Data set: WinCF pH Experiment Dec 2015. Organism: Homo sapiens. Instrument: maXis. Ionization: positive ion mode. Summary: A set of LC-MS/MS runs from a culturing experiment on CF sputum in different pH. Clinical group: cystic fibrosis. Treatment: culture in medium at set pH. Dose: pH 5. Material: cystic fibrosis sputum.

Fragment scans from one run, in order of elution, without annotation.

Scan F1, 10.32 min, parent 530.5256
idx	m/z (Th)	rel. int. (%)
1	530.525	100
2	473.385	35
3	528.551	29
4	527.429	22
5	132.098	17
6	485.432	17
7	199.035	16
8	473.352	15
9	135.085	14
10	143.098	14
11	227.253	13
12	205.187	13
13	376.028	13
14	459.337	12
15	256.846	12
16	343.136	12
17	151.123	11
18	445.330	11
19	141.053	11
20	268.296	11
21	491.318	11
22	373.366	11
23	394.408	11
24	142.155	10
25	286.309	10
26	496.452	10
27	527.471	10
28	352.351	10

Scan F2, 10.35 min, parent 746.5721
idx	m/z (Th)	rel. int. (%)
1	184.072	100
2	605.549	29
3	667.241	11
4	606.551	11
5	603.535	10
6	707.492	10
7	185.076	8
8	708.258	8
9	607.549	7
10	604.532	7
11	164.010	7
12	668.240	5
13	685.586	5
14	743.628	5
15	744.821	5
16	744.623	4

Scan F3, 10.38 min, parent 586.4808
idx	m/z (Th)	rel. int. (%)
1	586.482	100
2	529.456	8
3	283.268	6
4	584.613	6
5	333.274	5
6	140.113	5
7	144.116	4
8	584.489	4
9	286.310	4
10	429.443	4
11	583.471	4
12	513.375	4
13	105.075	4
14	289.300	4
15	124.091	4
16	123.041	4
17	540.459	3
18	132.102	3
19	137.066	3
20	137.133	3
21	221.007	3
22	309.294	3
23	317.203	3
24	127.150	3
25	185.155	3
26	285.326	3
27	533.402	3
28	191.175	3

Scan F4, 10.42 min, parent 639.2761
idx	m/z (Th)	rel. int. (%)
1	279.111	100
2	335.176	33
3	271.204	29
4	280.113	26
5	223.051	25
6	215.140	24
7	193.036	22
8	527.135	18
9	216.144	16
10	395.060	16
11	189.157	16
12	213.159	14
13	284.292	13
14	264.265	13
15	269.193	12
16	148.121	12
17	159.080	12
18	95.103	11
19	471.087	11
20	147.058	11
21	123.118	10
22	294.246	10
23	121.099	10
24	147.115	10
25	376.203	10
26	636.493	10
27	100.094	9
28	228.171	9

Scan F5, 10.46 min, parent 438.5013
idx	m/z (Th)	rel. int. (%)
1	438.504	100
2	244.263	43
3	245.267	21
4	109.105	17
5	186.186	13
6	121.119	13
7	111.120	13
8	261.268	13
9	178.138	12
10	379.240	12
11	230.160	11
12	125.129	11
13	161.138	11
14	170.093	11
15	304.082	11
16	312.318	11
17	382.417	11
18	436.491	11
19	137.131	11
20	155.086	10
21	217.152	10
22	375.132	10
23	215.176	10
24	226.256	10
25	388.404	10
26	282.276	9
27	97.104	9
28	224.105	9

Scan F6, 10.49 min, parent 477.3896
idx	m/z (Th)	rel. int. (%)
1	477.391	100
2	256.259	89
3	475.372	85
4	474.353	68
5	124.085	65
6	181.135	63
7	240.232	63
8	475.487	61
9	197.135	60
10	228.230	60
11	279.232	60
12	110.060	57
13	165.114	57
14	253.176	55
15	376.449	55
16	434.279	55
17	232.115	54
18	339.280	54
19	296.292	53
20	438.315	52
21	317.252	51
22	273.226	50
23	282.277	49
24	429.355	49
25	430.299	49
26	432.446	49
27	135.115	48
28	198.214	48

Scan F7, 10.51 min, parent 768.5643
idx	m/z (Th)	rel. int. (%)
1	184.070	100
2	164.006	50
3	627.534	32
4	628.535	20
5	195.002	20
6	765.656	19
7	766.542	18
8	341.297	18
9	723.487	18
10	466.528	14
11	629.536	14
12	98.986	14
13	120.962	14
14	726.497	14
15	283.286	13
16	766.810	12
17	725.503	12
18	764.552	12
19	167.119	11
20	390.316	11
21	467.467	11
22	586.617	11
23	603.544	11
24	284.297	11
25	510.582	11
26	123.113	11
27	337.287	11
28	701.597	11

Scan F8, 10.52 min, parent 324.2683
idx	m/z (Th)	rel. int. (%)
1	324.269	100
2	322.184	10
3	121.081	9
4	265.153	8
5	182.048	8
6	197.093	8
7	126.035	8
8	191.034	8
9	113.026	7
10	244.123	7
11	187.103	7
12	225.105	7
13	233.109	7
14	195.094	7
15	168.079	6
16	172.962	6
17	268.143	6
18	322.213	6
19	283.155	6
20	283.319	6
21	112.017	6
22	243.133	6
23	135.090	5
24	207.208	5
25	159.082	5
26	198.113	4
27	257.167	4
28	284.287	4

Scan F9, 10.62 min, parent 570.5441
idx	m/z (Th)	rel. int. (%)
1	311.292	100
2	312.296	55
3	122.083	34
4	286.314	25
5	568.595	23
6	521.585	21
7	283.259	20
8	570.541	20
9	123.118	20
10	132.100	17
11	282.312	16
12	388.341	16
13	124.086	14
14	270.278	14
15	135.118	13
16	104.075	13
17	522.047	13
18	307.209	12
19	150.111	12
20	179.174	12
21	520.590	12
22	567.518	12
23	227.198	12
24	567.615	12
25	183.136	11
26	212.148	11
27	527.480	11
28	109.096	10

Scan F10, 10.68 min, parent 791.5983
idx	m/z (Th)	rel. int. (%)
1	184.072	100
2	789.549	35
3	185.072	34
4	466.531	34
5	791.600	31
6	605.543	29
7	606.557	19
8	467.533	17
9	788.607	15
10	385.198	15
11	788.713	15
12	605.636	14
13	604.544	14
14	155.081	12
15	373.347	12
16	307.161	12
17	500.154	12
18	121.106	12
19	611.560	12
20	587.540	11
21	653.568	11
22	200.111	11
23	324.173	11
24	429.121	11
25	207.209	10
26	659.522	10
27	728.680	10
28	126.069	10

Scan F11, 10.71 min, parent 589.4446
idx	m/z (Th)	rel. int. (%)
1	589.447	100
2	531.471	55
3	529.421	48
4	531.432	24
5	587.464	23
6	532.474	18
7	530.432	16
8	111.115	13
9	532.432	11
10	471.417	9
11	307.287	8
12	105.071	8
13	149.134	8
14	527.442	8
15	112.121	8
16	531.076	7
17	153.169	7
18	389.329	7
19	586.448	7
20	135.118	7
21	196.099	7
22	391.446	7
23	516.549	7
24	401.428	7
25	447.474	7
26	475.303	7
27	323.304	7
28	469.446	7

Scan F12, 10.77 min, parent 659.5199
idx	m/z (Th)	rel. int. (%)
1	659.523	100
2	657.503	54
3	124.086	29
4	466.526	19
5	657.363	18
6	377.263	17
7	656.588	13
8	656.683	12
9	66.898	11
10	137.105	11
11	133.083	10
12	495.442	10
13	299.065	10
14	656.623	9
15	399.358	9
16	657.437	9
17	440.377	8
18	447.456	8
19	214.127	8
20	401.415	8
21	596.593	8
22	191.098	8
23	203.176	8
24	207.079	8
25	131.070	8
26	523.333	8
27	590.433	8
28	591.893	8

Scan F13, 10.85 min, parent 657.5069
idx	m/z (Th)	rel. int. (%)
1	657.504	100
2	377.267	9
3	319.225	7
4	375.247	7
5	259.164	7
6	655.575	6
7	124.088	6
8	318.308	6
9	356.284	6
10	297.247	6
11	355.291	5
12	263.236	5
13	337.277	5
14	122.099	5
15	292.298	5
16	132.106	5
17	165.162	5
18	197.136	5
19	103.126	4
20	264.241	4
21	361.304	4
22	655.542	4
23	612.490	4
24	309.255	4
25	655.611	4
26	126.134	4
27	130.085	4
28	275.195	4

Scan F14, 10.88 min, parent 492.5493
idx	m/z (Th)	rel. int. (%)
1	492.547	100
2	254.248	42
3	490.421	31
4	270.306	16
5	490.499	14
6	431.372	13
7	434.433	9
8	210.210	9
9	123.088	9
10	405.380	9
11	123.124	9
12	313.207	9
13	107.088	9
14	377.221	9
15	113.096	8
16	448.344	8
17	284.285	8
18	255.250	8
19	305.244	8
20	490.538	8
21	184.006	8
22	396.373	8
23	435.270	8
24	435.399	8
25	476.521	8
26	109.094	8
27	447.213	8
28	267.210	7

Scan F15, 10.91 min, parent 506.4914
idx	m/z (Th)	rel. int. (%)
1	256.258	100
2	254.281	79
3	250.250	77
4	286.305	70
5	469.371	56
6	490.487	54
7	282.312	53
8	132.101	51
9	492.549	49
10	149.054	42
11	163.145	42
12	258.295	42
13	237.216	41
14	164.014	40
15	211.165	40
16	467.344	39
17	287.178	36
18	504.538	35
19	160.032	34
20	445.422	34
21	469.327	34
22	268.251	33
23	209.084	32
24	315.184	31
25	448.302	31
26	503.346	30
27	441.347	30
28	504.506	29

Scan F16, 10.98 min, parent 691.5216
idx	m/z (Th)	rel. int. (%)
1	691.518	100
2	688.675	51
3	689.680	28
4	689.494	27
5	550.514	26
6	435.285	25
7	124.090	23
8	689.568	23
9	286.302	21
10	184.070	21
11	117.094	20
12	306.283	19
13	151.150	18
14	531.400	18
15	548.411	18
16	349.268	17
17	139.095	17
18	339.288	17
19	551.512	17
20	689.621	16
21	451.375	16
22	394.325	15
23	127.144	15
24	688.614	15
25	275.270	14
26	242.192	14
27	282.915	14
28	511.576	14

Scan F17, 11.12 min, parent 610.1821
idx	m/z (Th)	rel. int. (%)
1	355.069	100
2	239.093	88
3	356.071	56
4	240.095	47
5	285.009	44
6	357.068	42
7	264.262	41
8	415.034	40
9	608.509	31
10	374.077	28
11	299.060	27
12	222.086	26
13	420.000	25
14	166.097	25
15	607.516	25
16	149.040	25
17	282.052	24
18	418.995	24
19	284.291	22
20	281.051	22
21	147.067	21
22	344.345	21
23	416.033	21
24	400.983	20
25	268.977	20
26	489.509	20
27	266.994	20
28	607.493	19

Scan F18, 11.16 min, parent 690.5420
idx	m/z (Th)	rel. int. (%)
1	690.543	100
2	688.671	15
3	560.497	10
4	552.519	6
5	166.092	6
6	199.094	6
7	561.504	6
8	132.103	5
9	152.086	5
10	144.082	5
11	538.610	5
12	123.118	5
13	233.113	5
14	320.301	5
15	268.219	5
16	122.095	5
17	637.922	5
18	688.566	5
19	184.071	4
20	515.536	4
21	686.621	4
22	234.112	4
23	282.316	4
24	387.209	4
25	533.524	4
26	551.512	4
27	289.209	4
28	341.051	4

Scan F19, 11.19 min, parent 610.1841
idx	m/z (Th)	rel. int. (%)
1	355.069	100
2	299.054	55
3	356.070	43
4	285.007	41
5	281.050	28
6	357.065	27
7	607.504	22
8	266.996	21
9	286.305	21
10	221.082	21
11	222.081	20
12	418.999	20
13	132.099	19
14	415.034	18
15	346.969	18
16	264.264	17
17	239.094	17
18	240.092	16
19	287.003	16
20	149.042	15
21	282.312	14
22	300.054	14
23	403.997	14
24	607.585	13
25	400.979	13
26	416.033	12
27	165.075	12
28	546.547	12

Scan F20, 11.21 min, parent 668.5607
idx	m/z (Th)	rel. int. (%)
1	519.473	100
2	277.181	41
3	464.413	36
4	122.098	31
5	165.128	30
6	282.273	28
7	463.414	26
8	520.476	26
9	221.120	24
10	278.184	22
11	536.597	21
12	249.187	20
13	398.274	19
14	132.107	17
15	283.263	17
16	584.492	16
17	537.575	15
18	123.098	15
19	511.568	14
20	668.560	14
21	529.449	13
22	127.077	13
23	203.171	13
24	236.249	13
25	211.128	13
26	179.103	12
27	151.111	12
28	104.073	12

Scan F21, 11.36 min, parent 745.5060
idx	m/z (Th)	rel. int. (%)
1	184.071	100
2	685.432	54
3	603.534	46
4	605.546	31
5	606.556	22
6	308.287	22
7	184.117	18
8	604.547	17
9	664.449	17
10	743.607	17
11	445.776	16
12	686.435	16
13	193.076	14
14	185.072	13
15	164.004	13
16	173.158	13
17	266.240	13
18	605.640	13
19	663.459	13
20	209.098	12
21	687.419	12
22	339.321	12
23	607.402	12
24	683.614	12
25	149.129	11
26	742.573	11
27	58.976	11
28	135.118	11

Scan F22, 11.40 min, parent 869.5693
idx	m/z (Th)	rel. int. (%)
1	207.123	100
2	208.109	64
3	209.105	42
4	150.065	23
5	165.113	18
6	210.113	14
7	132.101	13
8	205.104	11
9	685.427	11
10	204.124	9
11	208.884	9
12	187.104	9
13	166.117	8
14	135.937	7
15	124.087	7
16	204.173	6
17	204.139	6
18	206.162	6
19	201.100	6
20	670.713	6
21	200.111	6
22	613.488	6
23	123.089	6
24	159.090	6
25	202.099	6
26	584.455	6
27	865.691	6
28	205.045	5

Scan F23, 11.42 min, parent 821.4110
idx	m/z (Th)	rel. int. (%)
1	685.432	100
2	162.103	77
3	163.094	41
4	158.095	38
5	686.441	36
6	159.091	29
7	161.105	29
8	161.080	25
9	819.627	25
10	158.121	23
11	160.130	22
12	156.138	21
13	155.115	20
14	159.148	20
15	99.095	19
16	154.096	18
17	186.105	16
18	114.115	16
19	156.113	16
20	158.176	16
21	153.104	16
22	97.081	15
23	162.126	15
24	279.137	15
25	588.471	14
26	155.083	14
27	112.088	14
28	159.073	14

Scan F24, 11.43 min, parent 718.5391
idx	m/z (Th)	rel. int. (%)
1	577.519	100
2	184.072	63
3	607.391	60
4	663.453	47
5	578.522	40
6	551.336	28
7	255.215	14
8	155.007	12
9	495.261	12
10	606.579	12
11	308.296	12
12	611.805	12
13	337.270	12
14	185.073	12
15	221.130	12
16	378.087	11
17	250.255	11
18	482.319	11
19	103.118	11
20	467.332	11
21	383.187	10
22	439.190	10
23	552.339	10
24	608.408	10
25	716.715	10
26	383.331	10
27	590.488	10
28	657.517	10

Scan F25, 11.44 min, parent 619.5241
idx	m/z (Th)	rel. int. (%)
1	619.522	100
2	617.497	58
3	617.479	45
4	557.451	29
5	559.506	28
6	561.517	24
7	557.493	18
8	558.447	18
9	617.580	17
10	559.603	16
11	560.508	15
12	319.298	14
13	558.479	13
14	497.484	13
15	264.266	12
16	165.086	12
17	111.090	11
18	140.084	11
19	196.120	11
20	310.318	10
21	616.584	10
22	216.929	10
23	321.158	10
24	109.111	10
25	193.120	10
26	271.218	10
27	574.500	10
28	561.483	9

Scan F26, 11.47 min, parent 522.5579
idx	m/z (Th)	rel. int. (%)
1	522.556	100
2	264.265	23
3	254.281	20
4	282.313	19
5	284.293	12
6	520.565	11
7	283.316	11
8	265.264	8
9	270.279	8
10	520.488	7
11	270.318	6
12	282.271	6
13	341.201	6
14	165.162	6
15	283.281	6
16	109.104	5
17	139.112	5
18	399.239	5
19	493.556	5
20	122.105	5
21	152.149	5
22	506.528	5
23	252.264	5
24	255.112	5
25	268.264	5
26	115.075	5
27	265.092	5
28	272.320	5

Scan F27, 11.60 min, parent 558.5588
idx	m/z (Th)	rel. int. (%)
1	558.558	100
2	556.574	27
3	555.566	26
4	555.634	11
5	312.294	10
6	110.072	10
7	515.041	9
8	300.288	9
9	181.084	9
10	341.397	8
11	243.227	8
12	356.161	8
13	513.468	8
14	435.300	8
15	282.274	8
16	308.333	8
17	321.206	8
18	456.353	8
19	355.220	8
20	542.479	7
21	499.336	7
22	524.422	7
23	556.459	7
24	268.183	7
25	299.197	7
26	304.221	7
27	132.101	7
28	319.302	7

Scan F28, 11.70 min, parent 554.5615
idx	m/z (Th)	rel. int. (%)
1	264.267	100
2	554.566	30
3	494.564	27
4	495.577	26
5	282.279	25
6	265.270	23
7	252.265	22
8	552.604	21
9	278.283	12
10	493.557	11
11	533.543	10
12	492.555	9
13	552.549	9
14	266.275	9
15	136.127	8
16	253.268	8
17	283.284	8
18	551.627	8
19	389.305	7
20	254.280	7
21	128.106	6
22	250.257	6
23	158.962	6
24	247.237	6
25	251.254	6
26	511.561	6
27	508.560	6
28	534.568	5

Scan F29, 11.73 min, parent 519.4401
idx	m/z (Th)	rel. int. (%)
1	270.314	100
2	264.268	39
3	222.122	31
4	282.276	31
5	519.439	31
6	517.430	30
7	407.140	29
8	270.280	28
9	118.091	27
10	336.366	27
11	142.120	26
12	265.270	26
13	517.508	23
14	501.551	23
15	252.276	22
16	280.257	22
17	474.424	22
18	517.571	21
19	279.197	21
20	111.116	21
21	245.228	20
22	271.316	20
23	203.066	19
24	503.512	19
25	293.298	19
26	111.093	18
27	254.257	18
28	297.062	18

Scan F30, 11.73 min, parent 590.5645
idx	m/z (Th)	rel. int. (%)
1	590.565	100
2	531.477	30
3	309.292	23
4	308.294	18
5	96.078	18
6	323.303	17
7	297.326	16
8	111.114	15
9	320.296	15
10	307.224	15
11	306.294	15
12	123.120	14
13	282.244	14
14	281.230	14
15	410.319	13
16	549.531	13
17	492.554	12
18	543.480	12
19	310.280	12
20	494.556	12
21	181.079	12
22	588.564	12
23	284.250	11
24	307.280	11
25	390.412	11
26	432.426	11
27	486.134	11
28	285.258	11

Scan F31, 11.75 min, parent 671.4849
idx	m/z (Th)	rel. int. (%)
1	511.375	100
2	671.489	75
3	512.383	48
4	627.460	36
5	585.451	30
6	494.559	25
7	611.479	19
8	567.440	18
9	167.096	17
10	623.822	16
11	124.086	15
12	669.421	15
13	669.626	15
14	141.053	14
15	153.092	14
16	513.381	14
17	132.096	13
18	213.087	13
19	603.504	13
20	234.182	13
21	477.385	13
22	367.204	13
23	503.520	13
24	612.513	13
25	612.636	13
26	139.091	13
27	568.461	13
28	559.380	12

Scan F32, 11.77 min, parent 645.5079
idx	m/z (Th)	rel. int. (%)
1	645.507	100
2	585.494	43
3	643.602	34
4	587.507	33
5	574.512	31
6	576.517	21
7	264.267	21
8	165.108	20
9	367.340	20
10	112.075	20
11	586.498	19
12	505.479	19
13	282.270	18
14	643.662	17
15	164.014	17
16	121.070	17
17	511.573	17
18	123.089	17
19	588.541	16
20	622.778	16
21	166.095	15
22	588.506	15
23	641.702	15
24	97.102	15
25	265.270	15
26	269.225	15
27	503.505	15
28	109.073	14

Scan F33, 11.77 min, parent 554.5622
idx	m/z (Th)	rel. int. (%)
1	264.264	100
2	554.559	43
3	265.271	28
4	282.279	20
5	278.279	19
6	494.560	18
7	552.603	16
8	492.546	14
9	253.268	14
10	495.563	14
11	282.310	13
12	252.265	13
13	296.291	11
14	511.561	11
15	296.328	11
16	551.626	9
17	506.567	8
18	298.326	8
19	104.077	8
20	201.135	8
21	270.305	8
22	269.302	7
23	254.284	7
24	187.114	7
25	211.196	6
26	311.291	6
27	534.554	6
28	296.218	6

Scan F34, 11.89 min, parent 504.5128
idx	m/z (Th)	rel. int. (%)
1	504.517	100
2	457.380	21
3	501.420	20
4	501.522	19
5	502.390	19
6	133.085	16
7	177.009	14
8	284.308	14
9	205.037	14
10	254.244	13
11	124.088	13
12	477.507	13
13	502.438	12
14	253.142	12
15	465.335	12
16	228.234	11
17	166.170	11
18	437.242	11
19	475.506	11
20	167.096	10
21	502.527	10
22	254.278	10
23	309.290	10
24	279.157	10
25	361.270	10
26	459.347	10
27	270.274	10
28	487.489	10

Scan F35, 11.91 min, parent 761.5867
idx	m/z (Th)	rel. int. (%)
1	184.072	100
2	759.572	24
3	761.587	16
4	185.077	15
5	759.679	11
6	494.562	10
7	758.666	7
8	264.267	6
9	124.999	6
10	495.573	6
11	404.943	5
12	209.153	5
13	138.101	5
14	280.167	4
15	758.570	4
16	227.111	4
17	125.068	4
18	226.944	4

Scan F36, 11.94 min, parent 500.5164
idx	m/z (Th)	rel. int. (%)
1	497.575	100
2	500.517	42
3	498.575	36
4	219.171	4
5	457.358	4
6	309.125	4
7	496.564	4
8	272.290	4
9	135.115	4
10	139.074	4
11	261.142	4

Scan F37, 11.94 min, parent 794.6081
idx	m/z (Th)	rel. int. (%)
1	794.610	100
2	494.567	53
3	510.562	42
4	495.572	41
5	184.073	40
6	120.975	23
7	130.095	23
8	150.065	22
9	184.103	22
10	226.938	22
11	147.118	22
12	267.109	21
13	176.066	21
14	405.184	20
15	409.263	20
16	511.552	19
17	192.003	19
18	737.540	19
19	735.547	19
20	782.572	19
21	207.214	18
22	387.291	18
23	253.157	18
24	178.013	18
25	254.817	17
26	491.521	17
27	343.217	17
28	735.627	17

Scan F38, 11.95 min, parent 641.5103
idx	m/z (Th)	rel. int. (%)
1	641.509	100
2	510.560	24
3	639.581	20
4	459.453	20
5	132.100	19
6	291.140	16
7	586.538	14
8	149.131	14
9	230.039	14
10	109.076	14
11	460.477	14
12	585.482	13
13	178.106	13
14	395.397	12
15	105.071	12
16	389.401	12
17	221.184	12
18	638.641	12
19	639.470	12
20	142.165	12
21	183.209	11
22	339.204	11
23	522.573	11
24	303.230	11
25	154.152	11
26	366.366	11
27	442.391	11
28	525.460	11

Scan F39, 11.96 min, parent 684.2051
idx	m/z (Th)	rel. int. (%)
1	355.067	100
2	429.093	57
3	682.598	51
4	615.496	50
5	356.076	46
6	359.030	44
7	616.492	41
8	299.057	39
9	265.264	34
10	431.098	32
11	430.088	32
12	132.096	32
13	295.105	32
14	149.043	29
15	360.024	25
16	221.087	24
17	625.398	23
18	266.994	22
19	325.208	22
20	239.099	21
21	111.113	21
22	133.088	20
23	147.068	20
24	345.235	20
25	667.633	20
26	393.080	20
27	627.532	19
28	681.678	19

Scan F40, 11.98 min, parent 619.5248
idx	m/z (Th)	rel. int. (%)
1	619.529	100
2	617.477	41
3	559.506	26
4	560.508	13
5	557.484	13
6	557.441	11
7	616.540	9
8	133.083	9
9	191.089	8
10	494.573	8
11	97.067	8
12	226.100	8
13	277.150	8
14	276.231	7
15	510.552	7
16	320.311	7
17	177.123	7
18	231.192	7
19	553.555	7
20	249.120	7
21	287.201	7
22	307.181	7
23	319.220	7
24	510.592	7
25	557.395	7
26	135.083	7
27	558.465	7
28	561.519	7

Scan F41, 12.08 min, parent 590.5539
idx	m/z (Th)	rel. int. (%)
1	588.555	100
2	126.129	89
3	149.056	82
4	531.483	74
5	587.535	58
6	107.049	54
7	559.586	50
8	255.116	48
9	377.160	46
10	588.467	45
11	311.310	45
12	495.558	45
13	314.250	44
14	419.425	41
15	193.137	40
16	529.437	39
17	93.025	38
18	529.486	38
19	310.354	37
20	389.242	37
21	349.195	36
22	219.169	36
23	252.004	36
24	361.263	36
25	575.508	36
26	134.998	35
27	313.267	35
28	340.285	35

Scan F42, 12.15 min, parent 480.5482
idx	m/z (Th)	rel. int. (%)
1	480.547	100
2	254.278	23
3	212.235	22
4	272.294	18
5	187.153	17
6	455.346	16
7	149.131	15
8	175.147	14
9	226.257	14
10	114.130	13
11	158.962	13
12	135.122	12
13	137.133	12
14	256.259	12
15	338.351	12
16	107.067	12
17	228.237	12
18	421.201	12
19	273.325	11
20	282.314	11
21	464.520	11
22	425.000	11
23	449.451	11
24	143.141	10
25	295.019	10
26	256.289	10
27	121.099	10
28	199.144	10

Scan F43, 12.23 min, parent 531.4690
idx	m/z (Th)	rel. int. (%)
1	529.545	100
2	528.545	89
3	529.372	45
4	528.510	39
5	531.475	38
6	161.135	31
7	140.904	30
8	119.082	30
9	137.028	30
10	531.468	30
11	403.217	28
12	124.083	27
13	439.343	26
14	162.044	25
15	253.141	25
16	258.278	25
17	389.363	25
18	517.523	25
19	419.354	25
20	134.107	24
21	451.392	24
22	268.301	24
23	485.357	24
24	512.502	24
25	284.284	23
26	327.185	23
27	484.389	23
28	136.064	22

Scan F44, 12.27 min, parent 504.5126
idx	m/z (Th)	rel. int. (%)
1	504.511	100
2	501.513	35
3	502.526	23
4	121.099	12
5	238.912	12
6	135.114	11
7	437.238	10
8	177.014	10
9	248.241	10
10	149.141	10
11	280.264	10
12	502.343	10
13	124.085	9
14	149.105	9
15	185.084	9
16	435.229	9
17	284.305	8
18	296.325	8
19	470.423	8
20	134.094	8
21	233.070	8
22	197.091	8
23	247.208	8
24	322.343	8
25	343.210	8
26	287.309	8
27	176.064	7
28	191.106	7

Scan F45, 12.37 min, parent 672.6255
idx	m/z (Th)	rel. int. (%)
1	672.623	100
2	210.112	18
3	263.167	17
4	670.611	17
5	361.236	15
6	151.102	14
7	184.071	14
8	433.915	14
9	494.579	14
10	225.264	13
11	669.576	13
12	339.094	13
13	632.497	13
14	655.592	13
15	151.151	13
16	613.558	13
17	448.315	12
18	124.085	12
19	441.359	12
20	206.903	12
21	293.257	11
22	615.554	11
23	121.051	11
24	614.513	11
25	311.297	11
26	369.157	11
27	612.552	11
28	485.314	11

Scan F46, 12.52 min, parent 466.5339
idx	m/z (Th)	rel. int. (%)
1	466.533	100
2	312.322	26
3	296.329	16
4	214.253	15
5	314.359	15
6	123.113	14
7	143.010	14
8	187.145	13
9	167.043	13
10	254.247	13
11	311.142	13
12	158.970	12
13	181.095	12
14	211.226	12
15	410.270	12
16	214.218	12
17	235.130	12
18	295.326	12
19	258.272	12
20	130.094	11
21	296.113	11
22	273.138	11
23	427.348	11
24	186.010	11
25	183.169	10
26	184.071	10
27	244.077	10
28	395.357	10

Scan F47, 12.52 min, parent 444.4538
idx	m/z (Th)	rel. int. (%)
1	444.456	100
2	373.274	11
3	163.041	11
4	376.315	10
5	385.233	10
6	130.159	10
7	253.031	9
8	146.098	9
9	176.122	9
10	123.043	9
11	353.330	9
12	107.962	8
13	246.269	8
14	172.082	8
15	167.992	8
16	317.277	7
17	442.241	7
18	148.031	7
19	375.201	7
20	385.139	7
21	165.083	7
22	197.183	7
23	399.239	7
24	122.103	7
25	166.101	7
26	389.329	6
27	424.451	6
28	216.999	6

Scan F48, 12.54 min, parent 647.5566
idx	m/z (Th)	rel. int. (%)
1	647.557	100
2	264.268	52
3	645.515	33
4	585.513	21
5	587.538	20
6	588.529	16
7	282.277	15
8	586.523	12
9	252.269	9
10	464.945	8
11	179.102	8
12	130.094	7
13	510.548	7
14	307.182	7
15	603.627	7
16	125.133	7
17	584.600	7
18	589.553	7
19	645.391	7
20	553.536	7
21	138.087	7
22	168.183	7
23	253.215	7
24	275.195	6
25	588.606	6
26	121.099	6
27	123.089	6
28	364.250	6

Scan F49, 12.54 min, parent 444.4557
idx	m/z (Th)	rel. int. (%)
1	444.456	100
2	111.120	13
3	148.986	12
4	178.138	12
5	191.029	12
6	271.026	12
7	311.293	12
8	116.054	11
9	177.163	11
10	162.990	11
11	223.089	10
12	258.129	10
13	237.115	10
14	329.164	10
15	130.157	9
16	230.052	9
17	402.129	9
18	222.872	9
19	298.128	9
20	331.154	8
21	405.288	8
22	320.152	8
23	442.450	8
24	442.485	8
25	124.048	8
26	239.118	7
27	441.397	7
28	396.247	7

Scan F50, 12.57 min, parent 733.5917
idx	m/z (Th)	rel. int. (%)
1	184.072	100
2	731.649	69
3	733.595	67
4	731.560	41
5	730.634	25
6	730.594	22
7	729.620	22
8	339.282	20
9	469.258	18
10	731.994	18
11	92.061	17
12	731.784	17
13	249.260	16
14	591.159	16
15	125.089	15
16	110.072	15
17	212.160	14
18	209.075	14
19	266.249	13
20	385.248	13
21	731.734	13
22	111.088	13
23	238.117	13
24	667.549	13
25	729.586	13
26	173.153	13
27	670.610	13
28	208.211	12

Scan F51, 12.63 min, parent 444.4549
idx	m/z (Th)	rel. int. (%)
1	444.454	100
2	175.149	14
3	256.088	14
4	345.227	14
5	110.106	13
6	223.088	13
7	151.153	13
8	125.097	12
9	132.100	12
10	173.074	12
11	109.113	11
12	222.121	11
13	442.387	11
14	442.433	11
15	152.127	11
16	334.315	11
17	171.002	10
18	347.251	10
19	123.082	10
20	441.359	10
21	226.246	10
22	259.110	10
23	424.389	9
24	293.168	9
25	325.218	9
26	344.249	9
27	123.120	9
28	387.256	9
